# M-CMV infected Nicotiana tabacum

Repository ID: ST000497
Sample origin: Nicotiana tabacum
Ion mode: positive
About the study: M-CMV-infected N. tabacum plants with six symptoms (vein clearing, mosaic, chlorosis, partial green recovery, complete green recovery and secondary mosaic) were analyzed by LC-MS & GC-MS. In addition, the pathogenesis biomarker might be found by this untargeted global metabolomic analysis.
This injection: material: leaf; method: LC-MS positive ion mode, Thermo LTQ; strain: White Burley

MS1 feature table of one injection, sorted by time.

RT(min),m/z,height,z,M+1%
4.16,591.2,8.4e4,-,-
4.17,548.2,9.4e5,1,49
4.17,553.5,2.6e5,1,55
4.17,531.3,2.5e5,1,48
4.17,547.5,2.0e5,-,-
4.17,525.5,7.1e4,1,34
4.18,305.3,8.9e4,1,18
4.18,969.2,5.7e4,1,43
4.19,348.2,1.2e5,1,18
4.19,805.3,5.7e4,1,41
4.20,96.1,3.2e5,-,-
4.20,606.2,6.5e4,1,27
4.21,407.3,1.6e5,1,22
4.21,342.2,1.5e5,1,20
4.21,402.1,7.6e4,1,24
4.22,213.1,2.7e5,1,18
4.23,212.1,1.0e6,-,-
4.23,195.2,2.0e5,-,-
4.23,211.3,1.5e5,-,-
4.23,194.1,5.7e4,-,-
4.26,549.2,4.3e5,1,38
4.26,554.4,1.3e5,1,52
4.28,450.4,7.3e5,1,24
4.28,455.4,4.5e5,1,21
4.28,246.3,1.3e5,1,18
4.28,954.5,7.9e4,1,72
4.34,359.3,1.1e5,1,29
4.34,488.1,9.8e4,1,27
4.36,357.3,1.2e5,1,28
4.36,352.1,8.7e4,1,18
4.37,372.1,1.5e5,1,17
4.43,96.0,2.8e5,-,-
4.45,807.4,1.4e6,1,43
4.45,829.6,4.3e5,1,41
4.45,851.5,5.9e4,1,44
4.45,95.6,1.2e5,-,-
4.46,374.2,6.6e4,1,27
4.48,954.6,8.9e4,1,81
4.51,363.4,5.7e4,1,22
4.51,347.4,7.9e4,-,-
